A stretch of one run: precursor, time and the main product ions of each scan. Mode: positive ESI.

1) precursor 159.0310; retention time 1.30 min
strong (>30%): 79.022 81.018 116.006
medium (5-30%): 55.935 128.951 146.962 153.956 117.003 107.001 135.946 72.938 118.002
weak (<5%): 90.948 63.999 125.961 86.004 107.951 88.969 65.994 125.011 89.941 61.012 107.999 63.007 80.025 117.960 76.999 105.935 71.930 114.972

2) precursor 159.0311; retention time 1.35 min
strong (>30%): 79.022 81.018 55.935
medium (5-30%): 116.006 128.951 146.961 135.946 153.956 107.001 72.938 117.003 90.948 118.002
weak (<5%): 107.951 125.961 63.999 88.969 86.004 65.994 114.972 125.011 89.941 71.930 107.998 73.946 61.012 117.960 63.007 108.997 76.999 105.935

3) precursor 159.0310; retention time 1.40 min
strong (>30%): 79.022 81.018 116.006
medium (5-30%): 55.935 128.951 146.961 135.946 107.000 117.003 153.956 72.938 118.002
weak (<5%): 86.004 65.994 90.948 125.961 125.011 63.999 88.969 107.951 107.998 95.010 61.012 76.999 114.972 89.940 80.025 73.946 108.996 117.960 113.964 71.930

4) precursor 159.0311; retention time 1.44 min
strong (>30%): 79.022 81.018 55.935 116.006 128.951
medium (5-30%): 146.961 135.945 153.956 72.938 107.000 117.003 90.948 118.002 125.961 107.951
weak (<5%): 125.011 88.969 107.998 65.995 89.941 63.999 86.004 61.012 117.960 73.946 114.972 108.996 117.935 71.930 105.935 63.007 76.934

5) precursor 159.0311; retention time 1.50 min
strong (>30%): 79.022 81.018 55.935 116.006 128.951
medium (5-30%): 146.962 135.946 153.956 107.000 72.938 90.948 117.004 125.961 86.004 107.951 118.002 88.969
weak (<5%): 63.999 89.940 114.972 125.011 65.995 117.960 73.946 107.999 61.012 95.010 105.935 71.930 70.959 108.959 87.002 76.934 76.999 63.007 113.964

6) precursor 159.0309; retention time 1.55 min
strong (>30%): 79.022 81.018 55.935 116.006 128.951
medium (5-30%): 146.961 135.945 153.956 107.000 72.938 117.003 90.948 125.961 86.004 88.969 118.002 125.011
weak (<5%): 89.940 107.951 114.972 65.994 117.960 63.999 108.997 71.930 63.007 73.946 76.934 107.998 61.012 105.935 126.009 95.010 113.964 80.025 135.970

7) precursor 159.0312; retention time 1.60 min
strong (>30%): 79.022 81.018 55.935 128.951 116.006 146.961
medium (5-30%): 135.946 153.956 72.938 90.948 107.000 125.961 117.003 88.969 107.951 89.941 73.946 86.004 118.002
weak (<5%): 63.999 114.972 125.011 117.960 117.935 65.994 113.964 71.930 105.935 108.959 61.012 63.007 76.999 70.959 135.970 107.998 131.975

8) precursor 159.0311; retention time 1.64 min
strong (>30%): 79.022 81.018 55.935 128.951 116.006 146.961
medium (5-30%): 135.945 153.956 72.938 90.948 107.000 125.961 107.951 88.969 117.003 86.004 98.976 89.941 125.011 116.987 114.972 118.002
weak (<5%): 117.960 63.999 73.946 71.930 61.012 65.994 113.964 108.959 107.998 76.999 76.934 105.935 135.970 63.007

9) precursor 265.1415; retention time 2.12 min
strong (>30%): 233.115 265.141 62.019
medium (5-30%): 223.944 178.096
weak (<5%): 177.089 71.930 61.012 247.133 121.065 95.050 109.065 134.956 133.102 189.089 90.948 90.984 55.935 128.917 83.008 78.061

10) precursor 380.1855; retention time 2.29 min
strong (>30%): 294.125 86.061 380.185 295.133
medium (5-30%): 363.183 362.174 279.101
weak (<5%): 282.124 84.081 269.117 251.107 70.066

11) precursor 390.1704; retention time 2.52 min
strong (>30%): 390.168
medium (5-30%): 374.138 360.123 375.148 346.143 332.126
weak (<5%): 330.108 217.265 167.919 105.889 50.955

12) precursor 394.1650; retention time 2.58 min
strong (>30%): 308.104 394.165 86.061
medium (5-30%): 309.112 377.161 376.153 293.081 378.992
weak (<5%): 379.035 129.848 263.855 70.066 81.940

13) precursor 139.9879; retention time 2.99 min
strong (>30%): 116.972
medium (5-30%): 74.097 57.936 117.003 116.006 107.998
weak (<5%): 86.004 98.962 114.089 95.009 139.988 87.002 108.995 56.966 111.969

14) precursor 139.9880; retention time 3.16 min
strong (>30%): 116.972
medium (5-30%): 74.097 57.936 117.003 107.998
weak (<5%): 116.006 86.004 99.056 108.995 139.988 98.962 56.966 114.090 87.002 111.969

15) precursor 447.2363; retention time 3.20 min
strong (>30%): 447.233
medium (5-30%): 315.158 327.156 161.057 379.006 379.047 415.209 231.099 233.115 249.837
weak (<5%): 369.195 81.071 131.888

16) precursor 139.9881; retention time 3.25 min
strong (>30%): 116.972
medium (5-30%): 57.936 74.097 117.004
weak (<5%): 139.988 114.089 87.002 99.056 86.004 98.962 111.969 116.006 107.998 108.995 56.966 54.948 76.999 95.010 126.009

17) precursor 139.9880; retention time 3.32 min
strong (>30%): 116.972
medium (5-30%): 57.936 74.097 117.003
weak (<5%): 86.004 98.962 139.988 107.998 114.090 99.056 111.969 108.995

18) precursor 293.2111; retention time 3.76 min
strong (>30%): 293.211 95.050 275.201 149.096 81.071 95.086 93.071 163.112 107.050 79.055 137.096 105.070 107.086 67.055 119.086
medium (5-30%): 55.055 83.086 223.133 133.101 91.055 121.102 109.102 147.117 111.081 109.065 145.101 159.117 69.071 131.086 151.112 125.097 121.065 71.050 257.191 117.070 55.019

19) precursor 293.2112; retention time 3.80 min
strong (>30%): 293.210 275.201 151.112 95.050 81.071 67.055 93.071 149.096 107.086 95.086 119.086 79.055 133.101 105.070
medium (5-30%): 107.049 109.101 91.055 177.128 147.117 121.101 99.081 131.086 55.055 159.117 69.071 161.096 145.101 163.112 125.096 165.127 137.096 127.112 71.086 109.065 257.191 123.081

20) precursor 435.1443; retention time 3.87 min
strong (>30%): 435.141 417.132 271.060
medium (5-30%): 375.124 283.060 389.138 297.075 349.106 297.039 399.121 407.147 285.075 315.049
weak (<5%): 377.138 417.184 67.055 255.101 321.077 109.101 81.071 95.086 157.101 273.039 147.080 135.044 111.924 97.898 62.964

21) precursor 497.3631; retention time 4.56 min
strong (>30%): 497.358 109.102 95.086 81.071 93.070 121.102
medium (5-30%): 133.101 437.343 107.086 145.101 419.332 159.117 173.133 69.071 147.117 135.117 119.086 157.101 479.359 67.055 123.117 185.135 161.133 215.143 201.165 201.128 171.117 247.310 131.086 263.109 56.906

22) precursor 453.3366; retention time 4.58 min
strong (>30%): 453.341 95.086 435.329 145.101 407.331 133.102 205.160 109.102 107.086 159.117
medium (5-30%): 201.164 121.102 119.086 135.117 187.148 81.071 175.148 123.117 161.133 93.071 189.165 203.180 147.117 379.024 149.133 378.984 177.164 247.170 67.055 235.169 171.118 105.070 157.101 215.180 199.149 69.071

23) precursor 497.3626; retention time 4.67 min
strong (>30%): 109.102 95.086 107.086 121.102 119.086 81.071 69.071 437.343 159.117 133.102 189.165
medium (5-30%): 149.133 419.333 123.117 479.351 145.102 185.133 187.149 171.117 147.117 173.134 175.149 135.118 105.071 201.164 227.144 93.071 199.111 67.055 241.196 467.926 111.082 157.102 283.210 57.071 252.992

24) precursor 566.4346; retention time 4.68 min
strong (>30%): 86.097 227.176 199.181 453.344
medium (5-30%): 566.427 340.260 538.435 295.238 154.159 267.244 425.349
weak (<5%): 109.102 408.322 133.102 119.086 379.008 107.086 81.071 322.250 378.968 95.087 93.071 521.409 233.153 187.149 379.049 121.102 173.133 438.725 148.036 135.117 165.128

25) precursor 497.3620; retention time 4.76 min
strong (>30%): 497.359 109.102 107.086 133.101
medium (5-30%): 147.118 119.086 121.101 159.117 95.086 437.341 479.352 173.133 187.148 81.071 123.117 189.164 145.102 135.117 378.955 69.071 93.071 185.132 161.133 105.070 175.148 127.112 419.334 67.055 79.055 157.102 163.148 217.158 215.143 378.995 199.149 83.050

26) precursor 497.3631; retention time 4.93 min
strong (>30%): 497.359 109.102 121.101 95.086
medium (5-30%): 69.071 107.086 437.344 93.071 173.133 147.117 133.102 81.071 119.086 145.102 175.149 479.350 159.117 123.117 199.148 135.117 143.085 135.081 157.102 187.149 213.165 185.134 121.065 420.898 209.855 488.699 221.165 223.151 131.086 278.849 51.025 69.031

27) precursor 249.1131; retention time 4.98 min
strong (>30%): 57.071 55.055
medium (5-30%): 101.097 83.087
weak (<5%): 149.024 109.102 67.055 95.086 231.141 59.050 81.071 173.119

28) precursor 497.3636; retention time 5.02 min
strong (>30%): 497.371 419.333 479.355 109.102 121.102 69.071 95.086 147.117 173.097 83.087 107.086 437.349 81.071 281.191 161.096 267.175
medium (5-30%): 135.117 119.086 123.117 145.102 133.101 201.128 187.149 159.081 211.113 93.071 189.165 157.102 105.070 241.159 173.133 159.118 55.055 175.113 285.222 189.092

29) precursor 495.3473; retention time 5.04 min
strong (>30%): 495.346
medium (5-30%): 109.102 121.102 147.117 435.327 119.086 107.086 95.086 81.071 159.117 378.943 145.102 135.118 105.070 378.983 69.071 244.143 93.070 197.133 477.339 233.155 123.117 171.118 187.151 199.147 67.055
weak (<5%): 83.050

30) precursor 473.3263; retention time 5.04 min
strong (>30%): 473.321 277.180 189.164 147.117 133.102 119.086
medium (5-30%): 235.170 455.310 109.102 105.071 107.086 121.102 413.305 95.086 217.160 161.133 81.071 145.102 135.117 123.117 379.016
weak (<5%): 69.071 395.296 171.117 159.117 201.164 378.976 161.096 175.149 67.055 93.071 149.133 131.086 163.112 173.133 123.081

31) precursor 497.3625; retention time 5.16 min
strong (>30%): 109.102 419.332 95.086 107.086 437.348 121.102 479.357 69.071 119.086 147.117
medium (5-30%): 133.102 81.071 67.055 187.148 161.133 189.164 145.102 105.071 135.117 159.117 173.132 93.071 123.118 83.086 175.149 215.143 185.133 131.086 201.165 171.117 201.128 199.148 161.096 173.097 79.055 187.112

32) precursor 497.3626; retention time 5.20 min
strong (>30%): 497.360 109.102 95.086 121.102 437.349 107.086 133.102 119.086 147.117 81.071 419.335
medium (5-30%): 135.117 69.071 159.117 173.133 145.101 123.117 479.360 161.133 189.164 93.071 105.071 187.149 185.133 157.102 67.055 175.149 199.150 171.117 149.133 201.164 183.117 217.160 131.086 223.149 197.134

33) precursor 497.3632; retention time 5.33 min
strong (>30%): 497.361 109.102 95.086 107.086 121.102 437.347 119.086 81.071 69.071 133.102 187.149 135.117 147.117 173.133 145.101 159.117 67.055
medium (5-30%): 105.071 171.117 199.149 419.335 123.117 157.102 161.132 378.988 189.166 149.133 93.070 215.144 175.149 479.353 83.086 143.086 211.150 169.102 379.027

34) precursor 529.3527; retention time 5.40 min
strong (>30%): 529.351 95.086 469.332 125.096 451.320
medium (5-30%): 511.343 121.102 119.086 189.164 433.312 109.102 145.101 69.034 403.300 107.086 105.070 187.148 93.071 147.117 123.117 81.071 171.117 159.117 135.117 161.134 149.133 173.134 175.148 421.307 131.086 69.071 83.086 133.102 309.219 199.148
weak (<5%): 411.293

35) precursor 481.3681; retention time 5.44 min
strong (>30%): 481.373
medium (5-30%): 109.102 95.086 161.133 421.354 121.102 119.086 107.086 159.117 133.101 173.133 81.071 147.117 135.118 69.071 93.071 403.338 199.148 187.149 145.102 123.117 67.055 217.196 175.149 171.117 105.070 201.165 185.133 131.086
weak (<5%): 157.102 143.086 149.133 463.360 189.164 267.211 149.096

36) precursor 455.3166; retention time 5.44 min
strong (>30%): 189.164 191.107 119.086 121.102 437.344
medium (5-30%): 95.086 147.117 107.086 133.101 135.117 109.102 203.180 105.071 201.164 145.102 93.071 187.148 161.133 247.170 175.148 159.117 163.148 81.071 149.133 409.348 163.112 215.180 69.071 173.133 209.117 171.117 177.164 67.055 123.117
weak (<5%): 378.998 83.086

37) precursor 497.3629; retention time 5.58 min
strong (>30%): 497.370 479.354 109.102 107.086
medium (5-30%): 95.086 119.086 121.102 437.341 173.133 135.117 159.117 133.101 187.148 419.330 69.071 123.117 147.117 81.071 93.070 145.102 369.280 175.148 189.164 149.133 313.180 67.055 171.118 185.133 105.070 135.080 215.180 161.132 201.126 187.111 201.163
weak (<5%): 163.112

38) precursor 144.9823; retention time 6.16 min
strong (>30%): 121.967
medium (5-30%): 100.076 62.930
weak (<5%): 103.956 144.983 72.045 100.113 117.139 86.097 72.082

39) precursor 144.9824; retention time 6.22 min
strong (>30%): 121.967
medium (5-30%): 100.076 62.930 103.956 144.982
weak (<5%): 100.113 72.045 86.097 117.139 72.082 120.965

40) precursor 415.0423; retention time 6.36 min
strong (>30%): 116.053 415.042 172.115
medium (5-30%): 57.071 88.022 229.973 59.991 128.143
weak (<5%): 379.006 62.982 109.102 374.273 119.086 95.086 378.967 145.101 287.265 137.951 370.266

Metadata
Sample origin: Ficus racemosa
Acquired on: Q Exactive
Method: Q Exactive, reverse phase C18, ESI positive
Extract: ethyl acetate (100%)
Material: leaves
Project: sdiv ecometabolomics toydataset
Tags: ecometabolomics
